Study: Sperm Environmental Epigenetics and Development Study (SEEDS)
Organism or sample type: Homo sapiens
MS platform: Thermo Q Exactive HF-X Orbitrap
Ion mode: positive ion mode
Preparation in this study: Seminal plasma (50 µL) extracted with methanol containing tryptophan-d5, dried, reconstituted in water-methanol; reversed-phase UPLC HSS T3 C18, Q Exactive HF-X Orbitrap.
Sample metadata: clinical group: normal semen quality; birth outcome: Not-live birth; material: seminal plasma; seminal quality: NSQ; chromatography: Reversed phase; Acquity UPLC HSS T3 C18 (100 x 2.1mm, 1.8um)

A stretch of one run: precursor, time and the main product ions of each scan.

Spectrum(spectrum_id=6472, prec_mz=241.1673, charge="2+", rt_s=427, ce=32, mzs=[223.1570,188.1176,183.9125,81.0699,84.0807,232.1617,214.1527,227.0285,174.1197,223.6583,99.0805,229.0032,201.1617,365.2465,84.0444,166.1250,86.0973,227.9409,391.2631,236.1655,201.9245,202.1354], intensities=[100,59,45,41,35,31,31,25,25,24,24,23,22,21,19,18,18,18,17,15,15,15])

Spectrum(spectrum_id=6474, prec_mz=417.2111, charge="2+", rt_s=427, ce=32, mzs=[203.1027,74.0601,603.3252,188.0706,84.0445,231.0977,140.0699,205.0976,417.2165,732.3730,168.0651,102.0550,185.0922,269.1247,604.3268,70.0652,159.0952,474.2832,86.0963,251.1143,213.0860,286.1513], intensities=[100,95,88,49,47,46,38,28,23,22,22,22,21,18,18,17,16,15,15,12,12,12])

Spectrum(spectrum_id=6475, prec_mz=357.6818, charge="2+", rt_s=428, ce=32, mzs=[188.0705,159.0918,397.1828,130.0654,334.6790,482.2714,86.0964,510.2676,205.0970,146.0600,70.0652,112.0870,115.0866,84.0445,369.1880,132.0808,187.0869,170.0600,189.0734,398.1844,335.1805,241.0817], intensities=[100,63,58,32,28,26,25,25,23,22,20,19,16,15,11,10,10,9,9,8,8,6])

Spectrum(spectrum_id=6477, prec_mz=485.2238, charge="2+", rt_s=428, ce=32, mzs=[485.2230,392.1836,201.1241,110.0713,86.0965,565.6507,156.0771,129.1030,84.0806,70.0655,392.6840,947.4647,88.0399,188.0696,476.7132,335.6405,761.3688,87.0552,72.0805,84.0438,159.0921,559.9810], intensities=[100,15,13,10,9,8,6,5,5,5,4,4,4,3,3,3,3,3,2,2,2,2])

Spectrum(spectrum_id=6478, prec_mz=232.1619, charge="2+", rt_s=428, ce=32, mzs=[188.1173,223.1559,84.0809,224.1831,183.9120,174.1207,214.1515,187.1654,81.0700,85.0284,201.1614,215.0698,166.1220,391.2535,165.1143,55.0545,217.9545,167.1122,143.0703,188.6196,215.1787,200.1520], intensities=[100,62,59,57,56,49,44,39,38,37,35,33,32,30,30,27,25,25,22,19,19,18])

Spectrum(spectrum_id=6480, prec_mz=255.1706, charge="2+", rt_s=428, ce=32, mzs=[237.1597,246.1646,215.1647,114.1028,237.6606,81.0699,168.1258,224.1704,99.0805,290.2106,246.6673,188.1222,145.1237,70.0654,349.2582,228.1549,166.1282,174.1256,215.6651,55.0547,159.1203,223.1637], intensities=[100,46,36,34,29,26,25,21,17,13,12,11,10,10,10,10,9,9,9,8,7,7])

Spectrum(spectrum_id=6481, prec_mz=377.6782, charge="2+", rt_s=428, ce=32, mzs=[377.6768,732.3680,86.0964,70.0654,84.0445,112.0869,188.0707,241.0826,733.3594,130.0651,115.0867,159.0920,334.6261,546.2961,195.0765,102.0546,231.0996,225.1722,380.1559,251.1126,415.1902,205.0959], intensities=[100,67,28,28,25,23,20,20,19,18,16,15,15,13,13,12,12,12,12,11,11,10])

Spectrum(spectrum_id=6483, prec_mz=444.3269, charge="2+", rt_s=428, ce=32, mzs=[422.1580,130.0655,159.0923,188.0707,435.3195,112.1121,444.3280,84.0809,143.0720,537.4363,422.6590,86.0961,129.1389,81.0698,144.0807,328.6228,315.1974,435.8210,205.0975,251.1031,299.2031,110.0708], intensities=[100,90,71,70,67,65,46,46,43,38,35,34,34,29,28,26,25,25,23,22,22,21])

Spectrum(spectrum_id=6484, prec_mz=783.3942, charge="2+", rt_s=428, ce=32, mzs=[666.3198,129.1024,136.0757,765.3878,244.0923,503.2535,389.2114,130.0861,243.1447,147.0764,226.1190,245.0766,261.1196,878.4731,185.0911,227.0671,175.1078,766.3831,358.1617,130.0504,649.2933,209.0923], intensities=[100,92,69,66,59,56,50,48,45,45,43,41,39,37,35,34,34,33,33,31,30,25])

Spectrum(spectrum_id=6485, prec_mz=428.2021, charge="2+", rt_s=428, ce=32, mzs=[428.1999,833.4147,84.0446,203.1029,335.1603,231.0962,406.1903,834.4236,251.1150,70.0652,603.3239,647.3312,102.0549,130.0487,269.1229,188.0699,516.2391,115.0860,86.0961,225.1709,112.0866,509.2625], intensities=[100,19,9,8,7,7,6,6,6,5,5,4,4,4,4,4,3,3,3,3,3,2])

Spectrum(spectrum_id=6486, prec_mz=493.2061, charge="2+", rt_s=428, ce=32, mzs=[471.1934,110.0717,378.1555,159.0916,86.0967,471.6927,84.0806,70.0651,461.2974,201.1244,291.5961,369.6412,484.6984,462.6808,339.0565,129.1022,311.0671,484.1960,130.0661,84.0444,400.1605,334.6220], intensities=[100,67,47,44,39,37,36,33,33,29,26,26,26,25,24,23,23,22,20,19,19,15])

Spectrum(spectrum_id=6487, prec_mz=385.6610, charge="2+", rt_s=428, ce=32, mzs=[385.6607,130.0653,159.0919,377.1487,376.6557,188.0713,312.1352,368.1469,290.1407,205.0978,321.1403,367.6520,86.0967,377.6495,84.0448,144.0815,283.6204,292.6223,312.6329,132.0813,110.0705,146.0605], intensities=[100,61,54,39,34,16,16,11,11,11,10,8,7,7,6,6,6,5,5,4,4,4])

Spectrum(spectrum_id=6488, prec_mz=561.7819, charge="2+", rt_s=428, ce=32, mzs=[722.3994,355.1615,561.7887,594.3383,84.0444,129.1023,705.3752,337.1510,723.4016,110.0710,383.1570,102.0551,227.0667,477.2482,86.0964,284.0880,181.0602,704.3887,84.0806,572.3378,101.0709,589.3591], intensities=[100,91,66,63,55,54,48,40,36,23,23,23,23,23,21,20,20,18,17,17,16,15])

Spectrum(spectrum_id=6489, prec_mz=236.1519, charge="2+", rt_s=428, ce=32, mzs=[223.0635,222.9764,221.9794,192.9641,207.0707,206.9813,311.1974,81.2884,58.2769,57.5551], intensities=[100,32,18,15,15,11,11,10,10,9])

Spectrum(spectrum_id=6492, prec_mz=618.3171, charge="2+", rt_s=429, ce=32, mzs=[245.0776,86.0963,358.1608,110.0716,129.1021,217.0826,618.3147,136.0756,666.3250,765.3896,120.0812,471.2431,243.1429,101.0712,226.1183,359.1668,503.2466,201.1241,199.1804,181.0617,147.0761,102.0547], intensities=[100,88,66,62,56,48,47,44,33,28,25,22,20,20,16,15,13,13,13,12,12,12])

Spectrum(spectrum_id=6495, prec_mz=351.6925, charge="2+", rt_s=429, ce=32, mzs=[86.0964,132.1021,84.0444,101.0709,115.0506,198.0883,458.2004,216.0989,312.1296,201.0973,87.0554,245.1872,129.0665,184.0731,423.1644,87.0997,202.0831,330.1429,347.1706,240.0982,60.0448,105.0665], intensities=[100,42,18,10,8,7,7,7,7,6,5,5,5,4,4,4,4,4,3,3,3,3])

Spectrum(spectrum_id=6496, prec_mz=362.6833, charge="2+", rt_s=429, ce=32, mzs=[86.0964,132.1020,283.1377,480.1826,115.0500,565.2720,87.0552,452.1853,593.2653,610.3160,274.1324,462.1692,369.1487,154.0840,283.6399,324.1313,226.5930,101.0709,267.1672,575.2512,60.0444,240.5928], intensities=[100,44,26,22,20,19,18,16,15,11,9,8,7,6,6,6,6,6,6,5,5,5])

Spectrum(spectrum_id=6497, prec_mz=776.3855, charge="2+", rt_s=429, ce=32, mzs=[776.3950,666.3206,129.1024,136.0758,110.0715,765.3909,244.0925,503.2546,243.1451,389.2107,878.4687,245.0763,147.0761,171.0768,226.1236,130.0498,261.1193,227.0661,649.2950,674.3034,787.3843,358.1611], intensities=[100,98,86,63,61,55,50,47,42,42,39,38,37,35,35,31,30,29,29,28,27,27])

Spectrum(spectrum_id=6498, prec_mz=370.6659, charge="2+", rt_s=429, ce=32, mzs=[370.6662,314.1240,86.0965,234.5792,257.5822,248.5768,314.6242,291.1219,235.0737,170.5499,249.0735,305.1197,225.5741,226.0664,310.0823,305.6135,291.6194,362.1538,627.2379,338.0773,101.0707,84.0438], intensities=[100,88,45,30,26,26,19,15,13,9,9,7,6,6,5,5,4,4,4,4,4,3])

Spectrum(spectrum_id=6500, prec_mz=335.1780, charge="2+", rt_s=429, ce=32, mzs=[136.0757,156.0768,159.0921,110.0711,319.1373,317.1646,261.0598,315.1954,470.2679,297.1847,86.0962,301.1299,119.0496,84.0439,397.1845,91.0545,317.6697,488.2766,326.1727,132.0805,242.5656,137.0793], intensities=[100,77,51,42,37,31,30,24,21,20,19,15,15,15,13,12,12,10,10,9,9,9])

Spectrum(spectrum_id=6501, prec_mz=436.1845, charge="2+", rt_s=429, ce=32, mzs=[414.1710,418.2583,159.0920,321.1353,414.6746,130.0656,400.2457,70.0650,81.0695,405.6676,188.0731,405.1700,99.0810,312.1379,537.4387,302.1775,112.1122,320.6427,353.2118,84.0814,205.0987,382.2432], intensities=[100,44,43,30,29,24,23,18,16,11,11,10,9,9,8,7,7,7,7,6,6,6])

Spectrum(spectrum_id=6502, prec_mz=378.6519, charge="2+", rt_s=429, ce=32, mzs=[256.5625,86.0964,242.5653,378.6510,354.0488,101.0711,84.0444,334.6256,299.1095,257.0660,313.1037,247.5556,214.0545,366.0487,256.0664,326.0539,335.1281,369.6490,243.0670,132.1019,169.5319,355.6531], intensities=[100,62,47,28,26,25,20,20,17,17,16,11,10,9,8,8,8,7,7,6,6,6])

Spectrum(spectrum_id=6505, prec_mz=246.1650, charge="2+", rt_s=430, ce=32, mzs=[183.9123,237.1595,217.9538,213.9593,199.9431,215.1644,201.9232,231.9682,114.1024,203.9371,228.1518,188.1232,237.6598,70.0653,81.0701,168.1256,223.1617,185.9287,167.9180,215.6658,167.1184,86.0964], intensities=[100,77,47,35,30,29,25,21,19,15,15,15,15,13,12,12,11,11,11,11,10,10])

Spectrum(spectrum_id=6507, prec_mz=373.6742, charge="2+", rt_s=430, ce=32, mzs=[132.1020,86.0965,196.1446,355.2338,197.1275,214.1550,224.1393,242.1497,356.2286,84.0445,83.0604,129.0659,225.1221,101.0709,141.0660,169.1330,198.1323,245.1864,133.1053,87.1004,215.1594,338.2043], intensities=[100,76,73,60,57,39,33,23,16,14,14,12,12,9,9,6,5,5,5,3,3,3])

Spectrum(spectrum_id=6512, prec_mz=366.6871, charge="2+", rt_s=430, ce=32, mzs=[188.0707,159.0905,397.1792,205.0964,130.0648,510.2690,334.6777,86.0962,482.2727,146.0597,84.0442,70.0652,115.0867,112.0871,102.0548,369.1923,84.0808,474.2724,187.0840,335.1822,96.5508,108.0079], intensities=[100,68,63,44,41,38,38,33,28,21,19,18,18,16,16,13,12,12,9,9,8,8])

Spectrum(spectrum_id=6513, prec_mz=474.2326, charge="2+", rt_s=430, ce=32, mzs=[110.0720,732.3668,603.3194,84.0809,84.0445,188.0711,87.0552,88.0394,159.0913,86.0966,205.0979,465.2212,74.0603,225.1726,171.0765,216.1013,188.1048,462.8939,143.0822,70.0651,129.1020,456.2124], intensities=[100,77,66,66,64,63,58,58,56,54,53,52,51,48,47,46,44,43,43,42,42,41])

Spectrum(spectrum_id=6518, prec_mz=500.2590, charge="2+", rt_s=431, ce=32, mzs=[212.1393,72.0808,760.3832,240.1340,661.3141,532.2725,113.0710,201.1234,761.3823,88.0393,195.1125,114.0553,229.1196,251.1390,70.0653,241.1313,183.1130,152.0706,110.0718,591.3392,141.0661,470.2209], intensities=[100,93,82,62,48,36,32,28,21,16,16,15,14,14,14,12,12,11,11,11,10,10])

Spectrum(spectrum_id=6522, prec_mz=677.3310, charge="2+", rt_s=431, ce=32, mzs=[677.3335,110.0715,213.0982,799.0451,798.7073,798.3722,147.0766,1141.5704,201.1234,799.3810,129.1020,136.0760,183.1136,130.0484,159.0920,173.1283,793.0419,792.7083,101.0709,1042.5011,662.3284,1113.5631], intensities=[100,78,34,30,16,14,11,11,11,10,10,9,9,9,8,8,8,7,7,7,7,7])

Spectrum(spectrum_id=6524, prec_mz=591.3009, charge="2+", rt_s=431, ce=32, mzs=[591.3087,724.4133,159.0764,141.0659,187.0716,84.0445,86.0966,110.0713,596.3544,129.1022,498.2683,102.0553,995.5379,84.0809,725.4146,498.7687,582.3012,226.1200,136.0753,880.4952,101.0709,823.4854], intensities=[100,98,69,60,54,53,53,53,52,51,46,39,35,32,29,24,24,24,23,23,21,21])

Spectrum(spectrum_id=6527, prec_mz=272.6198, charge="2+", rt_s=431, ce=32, mzs=[272.6198,258.9010,156.0768,110.0715,202.9112,389.1594,263.6119,371.1557,230.9079,85.0282,220.8846,281.6234,218.8680,240.8918,216.8920,203.8821,257.9062,264.1168,202.8757,217.4229,302.7793,51.9408], intensities=[100,55,44,33,23,21,19,16,15,15,12,12,11,9,9,7,7,6,6,6,5,5])

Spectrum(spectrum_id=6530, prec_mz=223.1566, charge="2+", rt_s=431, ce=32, mzs=[225.0429,227.0217,207.0325,209.0106,226.0431], intensities=[100,10,7,3,2])

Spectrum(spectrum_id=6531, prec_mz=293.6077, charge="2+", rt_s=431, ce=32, mzs=[247.5832,248.9009,284.6041,248.0843,256.5888,279.9209,293.6066,230.8894,216.6045,467.2009,220.8848,154.9418,218.8681,238.5792,136.9303,271.1703,275.6001,63.6871,114.9836], intensities=[100,52,47,30,27,25,24,20,19,18,18,18,18,17,16,16,15,15,14])

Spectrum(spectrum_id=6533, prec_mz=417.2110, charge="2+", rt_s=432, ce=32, mzs=[417.2087,176.0663,190.0574,236.1368,603.3219,203.1020,186.0500,74.0600,84.0443,188.0717,231.1000,399.2018,120.0808,102.0550,110.0712,302.1839,205.0973,70.0647,302.7905,408.2027,84.0810,732.3586], intensities=[100,10,7,7,5,4,4,4,3,3,3,2,2,2,2,2,2,2,2,1,1,1])

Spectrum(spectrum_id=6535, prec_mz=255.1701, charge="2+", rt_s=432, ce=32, mzs=[237.1594,114.1027,81.0699,99.0803,290.2105,246.1645,215.1643,349.2589,237.6631,168.1257,224.1714,188.1219,228.1532,246.6650,174.1260,70.0653,215.6662,72.0806,55.0545,291.2139,167.1176,159.1188], intensities=[100,95,92,57,48,43,38,32,25,24,23,18,17,16,13,12,12,11,10,10,9,9])

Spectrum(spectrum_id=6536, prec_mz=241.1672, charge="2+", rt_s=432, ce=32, mzs=[81.0700,99.0805,365.2426,84.0807,223.1576,321.2518,236.1634,183.9141,229.0019,214.1521,227.0184,188.1168,174.1203,200.1525,86.0961,55.0544,243.0197,227.9378,93.0698,224.1647,201.9236,391.2561], intensities=[100,53,46,44,40,29,28,25,24,24,23,19,16,15,15,14,13,11,9,9,9,9])

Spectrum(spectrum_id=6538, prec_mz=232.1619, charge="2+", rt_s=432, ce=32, mzs=[165.1142,200.1536,84.0809,81.0701,174.1209,151.1172,85.0288,183.9122,55.0546,188.1171,345.2539,200.6530,365.2473,214.1517,224.1826,191.1500,143.0710,209.1600,391.2624,223.1566,165.6174,179.1306], intensities=[100,96,67,45,45,42,37,33,33,29,28,25,24,24,22,20,20,19,19,18,18,18])

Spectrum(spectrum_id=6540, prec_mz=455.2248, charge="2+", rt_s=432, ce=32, mzs=[84.0444,164.0820,86.0965,136.0874,101.0709,132.1024,277.1671,243.1338,197.1278,129.0653,460.2301,478.2417,316.6451,391.2072,242.1509,110.0710,249.1708,606.2965,334.1773,294.6493,325.6479,407.2022], intensities=[100,76,61,58,48,45,42,36,28,24,23,21,20,19,19,18,18,18,15,14,13,13])

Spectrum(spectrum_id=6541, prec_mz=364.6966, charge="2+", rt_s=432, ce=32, mzs=[136.0757,110.0714,321.2509,182.0815,84.0810,236.1633,195.0876,346.6853,426.2741,165.0547,376.1595,337.6831,86.0965,355.6913,323.6808,167.0932,653.3419,444.2792,454.2665,159.1169,178.0623,119.0489], intensities=[100,70,37,32,32,31,30,29,27,22,21,20,16,16,13,13,13,13,12,12,12,11])

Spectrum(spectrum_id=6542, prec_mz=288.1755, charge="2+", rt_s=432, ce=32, mzs=[84.0808,288.1760,279.1710,272.6197,279.6713,110.0709,314.2120,81.0699,85.0648,258.1483,429.2356,237.1423,270.6579,130.0863,411.2275,209.0877,302.7880,324.1939,54.9810,93.7291,67.8848,70.8350], intensities=[100,100,78,34,23,18,15,14,12,12,12,11,10,9,8,8,7,7,7,6,6,6])

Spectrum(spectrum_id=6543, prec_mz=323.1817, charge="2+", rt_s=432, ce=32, mzs=[86.0963,218.8691,132.1021,208.8840,308.9369,190.8746,101.0708,84.0444,331.1711,217.5255,86.8122,290.1434,110.0731,271.7316], intensities=[100,47,40,32,32,27,22,17,14,13,12,11,11,11])

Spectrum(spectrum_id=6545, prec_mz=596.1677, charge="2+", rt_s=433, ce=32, mzs=[596.1631,110.0714,86.0965,84.0444,136.0752,129.1021,1169.3280,120.0809,84.0807,462.2934,552.3050,101.0710,201.1241,223.1082,1170.3030,493.2317,185.1657,578.3218,577.3141,102.0544,127.0324,147.0772], intensities=[100,95,40,27,24,21,20,16,16,13,12,11,11,11,11,9,9,7,7,6,6,6])

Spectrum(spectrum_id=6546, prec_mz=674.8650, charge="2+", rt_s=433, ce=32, mzs=[110.0715,129.1023,120.0813,136.0749,147.0768,101.0707,666.3436,275.1714,201.1238,552.2734,171.1126,130.0492,228.1328,665.3470,156.0765,395.2095,669.3232,438.2353,102.0546,159.0478,779.3910,778.4394], intensities=[100,42,23,22,16,14,11,10,9,8,8,7,7,6,6,6,6,6,6,6,5,5])

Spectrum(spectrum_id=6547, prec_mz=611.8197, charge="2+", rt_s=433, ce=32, mzs=[110.0714,86.0964,119.0815,129.1022,230.1129,993.5264,136.0754,424.2180,245.0766,251.1507,120.0809,261.1559,101.0712,358.1625,195.0762,611.8184,636.3676,994.5254,166.0603,523.2847,147.1131,217.0804], intensities=[100,85,67,58,49,44,36,34,30,29,27,25,22,22,21,19,19,19,16,16,15,14])

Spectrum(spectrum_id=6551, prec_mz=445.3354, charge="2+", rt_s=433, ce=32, mzs=[112.1123,435.8228,436.3315,110.0723,84.0809,70.0651,81.0701,537.4341,299.2012,427.3095,99.0799,129.1385,269.2271,317.2129,436.8277,86.0965,426.8124,538.4467,259.7118,98.0965,120.0821,421.3558], intensities=[100,100,85,67,66,42,42,37,36,30,29,28,27,26,25,24,23,20,17,17,17,15])

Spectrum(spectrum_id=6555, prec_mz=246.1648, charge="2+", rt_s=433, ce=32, mzs=[237.1596,114.1028,81.0700,183.9120,217.9528,213.9607,246.1656,290.2119,188.1224,199.9427,215.1654,99.0804,228.1542,349.2587,70.0651,237.6624,231.9685,201.9229,223.1624,79.0540,112.0868,85.0285], intensities=[100,93,92,87,49,39,38,37,36,30,30,29,29,28,26,23,20,18,17,14,14,14])

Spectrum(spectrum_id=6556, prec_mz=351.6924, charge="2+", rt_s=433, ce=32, mzs=[110.0723,334.2414,86.0973,218.8720,114.1038,67.2676,336.9286,64.7673,573.3709], intensities=[100,95,90,66,60,58,55,54,49])

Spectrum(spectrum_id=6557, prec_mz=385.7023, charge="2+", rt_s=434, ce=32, mzs=[74.0604,110.0719,156.0768,136.0762,367.6909,84.0437,237.1254,488.2708,302.7676,362.6946,56.0494,376.6929,442.2645,333.4424,368.1949,333.2110,81.0703,75.8586], intensities=[100,43,42,39,36,31,31,30,22,20,19,19,19,18,18,17,16,14])

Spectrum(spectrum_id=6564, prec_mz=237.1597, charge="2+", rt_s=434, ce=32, mzs=[223.0636,207.0711,228.1550,73.0469,222.9736,107.0523,207.0326,225.0804,59.2656,91.0571,59.2729,204.9641,255.0895,192.9643,177.0553,228.6555,89.0416,302.7613,114.1021], intensities=[100,21,15,14,11,9,7,7,6,5,5,5,4,4,4,4,4,4,4])

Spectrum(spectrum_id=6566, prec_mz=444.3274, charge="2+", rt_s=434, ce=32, mzs=[435.3199,112.1122,84.0808,435.8216,110.0716,434.8199,129.1397,426.8134,426.3085,81.0701,98.0964,99.0806,317.2159,268.2137,299.2008,417.3155,86.0969,425.8122,259.2096,417.8146,70.0653,537.4407], intensities=[100,66,41,38,28,26,25,19,18,17,16,13,13,13,13,10,10,10,9,9,9,9])

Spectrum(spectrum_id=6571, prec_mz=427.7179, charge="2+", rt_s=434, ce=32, mzs=[84.0447,110.0715,315.1937,391.1888,136.0765,221.1031,382.1853,391.6939,249.0985,297.1862,430.1736,319.1404,465.1667,333.2069,101.0706,427.7148,401.1894,409.7098,382.6864,410.1956,670.3308,541.2975], intensities=[100,98,51,50,37,36,32,30,28,28,27,23,22,20,18,17,17,17,14,13,12,12])

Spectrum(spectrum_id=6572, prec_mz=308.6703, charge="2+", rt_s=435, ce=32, mzs=[110.0712,262.8949,152.5796,218.8678,208.8825,160.0553,236.8783,156.0755,294.9262,81.6891,206.8649,167.0939,85.6499,73.9326], intensities=[100,52,50,47,39,35,29,25,24,21,21,20,19,19])

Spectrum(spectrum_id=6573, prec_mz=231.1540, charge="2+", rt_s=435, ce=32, mzs=[199.1469,217.0322,200.1568,199.6471,164.1057,84.9601,84.0806,199.0214,183.9137,209.7921,222.1493,454.4483,150.1094,55.0545,58.8063,188.9214,192.4161,71.7996], intensities=[100,48,44,32,30,26,26,25,24,23,23,21,21,20,19,19,17,17])

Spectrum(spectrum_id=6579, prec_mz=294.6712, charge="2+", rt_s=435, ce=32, mzs=[86.0964,101.0702,216.0965,132.1019,236.8784,250.8942,344.1563,248.9028,105.0655,84.0444,262.8954,208.8818,268.9023,190.8715,218.8657,254.8892,308.9882,60.0451,79.4774,294.6711,104.1106,219.3006], intensities=[100,28,27,25,19,19,17,13,12,12,11,11,10,8,8,7,6,6,6,5,5,5])

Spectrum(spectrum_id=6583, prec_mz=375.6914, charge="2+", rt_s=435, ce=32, mzs=[86.0965,375.6923,319.1496,169.1335,112.1120,554.2499,637.3094,132.1019,84.0446,110.0718,111.2200,524.2156,310.6332,310.1505,98.9202,147.8369,63.2203], intensities=[100,43,35,22,21,18,18,17,16,14,14,14,13,12,11,11,10])

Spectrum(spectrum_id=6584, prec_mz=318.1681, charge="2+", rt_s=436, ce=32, mzs=[156.0767,110.0715,136.0756,315.1965,297.1860,169.5769,84.0446,130.0499,285.6570,137.0466,329.1958,426.2751,333.2133,81.0702,322.9519,91.0558,178.0970,286.1593,95.0601,268.6386,356.1566,309.1715], intensities=[100,43,31,21,18,15,12,11,9,9,9,8,8,8,8,7,7,7,7,7,7,7])

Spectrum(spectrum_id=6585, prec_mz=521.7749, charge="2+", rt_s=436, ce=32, mzs=[129.1024,84.0809,86.0965,84.0444,661.3712,110.0716,102.0549,661.8730,515.2879,261.1564,136.0760,81.0697,360.2243,514.9578,459.2893,515.6179,120.0808,240.1376,723.3993,722.8988,201.1241,241.0815], intensities=[100,56,54,42,38,33,28,27,22,20,20,18,15,15,14,14,12,11,11,11,11,10])

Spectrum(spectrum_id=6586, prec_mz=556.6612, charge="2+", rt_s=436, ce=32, mzs=[110.0714,86.0964,120.0808,84.0809,129.1021,84.0444,136.0754,101.0707,102.0549,159.0470,201.1239,111.0745,166.0613,209.0950,226.1183,694.8542,83.0600,261.0601,249.0971,335.0954,694.3568,156.0765], intensities=[100,61,30,28,27,24,21,9,9,8,8,6,6,6,6,6,6,5,5,5,5,5])

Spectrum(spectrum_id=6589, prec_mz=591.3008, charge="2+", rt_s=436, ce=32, mzs=[110.0713,86.0964,591.3040,120.0809,84.0446,129.1020,724.4147,84.0808,159.0744,136.0744,141.0656,102.0545,498.2668,187.0719,101.0706,582.2884,725.4069,596.3485,583.0948,226.1183,83.0606,195.0826], intensities=[100,41,37,34,31,29,26,24,18,18,17,16,15,14,13,10,10,9,9,8,8,8])

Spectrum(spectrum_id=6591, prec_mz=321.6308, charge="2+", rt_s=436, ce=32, mzs=[86.0969,302.7933,306.5905,190.3200,154.3561], intensities=[100,68,49,42,38])

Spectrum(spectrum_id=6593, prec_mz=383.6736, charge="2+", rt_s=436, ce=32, mzs=[327.1316,110.0726,84.0448,156.0779,513.6127,119.9730,140.6664,86.0972], intensities=[100,87,70,51,49,40,39,38])

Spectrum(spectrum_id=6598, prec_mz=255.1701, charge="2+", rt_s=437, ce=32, mzs=[237.1604,246.1654,215.1649,237.6631,168.1261,81.0700,114.1017,240.9381,225.0431,215.6668,241.0381,223.0618,255.1718,145.1234,224.1685,246.6678,223.1612,70.0649,228.1515,227.0194,99.0802,84.9595], intensities=[100,44,42,31,27,23,22,15,15,15,15,15,14,12,12,12,12,12,11,10,10,9])

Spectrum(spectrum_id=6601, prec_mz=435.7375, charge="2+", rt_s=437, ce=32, mzs=[72.0809,212.1396,631.3418,403.2297,532.2739,240.1340,113.0710,405.7031,70.0653,251.1392,114.0550,287.1353,632.3431,152.0703,88.0394,195.1134,201.1233,229.1189,274.1849,740.3997,239.1505,141.0660], intensities=[100,85,68,40,38,38,31,21,19,18,17,16,16,15,14,14,13,12,12,11,10,9])

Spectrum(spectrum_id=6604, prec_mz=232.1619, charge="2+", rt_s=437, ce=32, mzs=[200.1537,165.1137,183.9128,151.1172,84.0808,143.0711,85.0289,174.1234,200.6556,217.9544,55.0546,345.2527,188.1164,223.1563,191.1480,179.1295,165.6175,199.9412,173.0498,213.9601,201.0447,201.9211], intensities=[100,99,61,50,50,42,41,36,29,28,28,27,27,26,25,25,23,21,19,17,16,16])
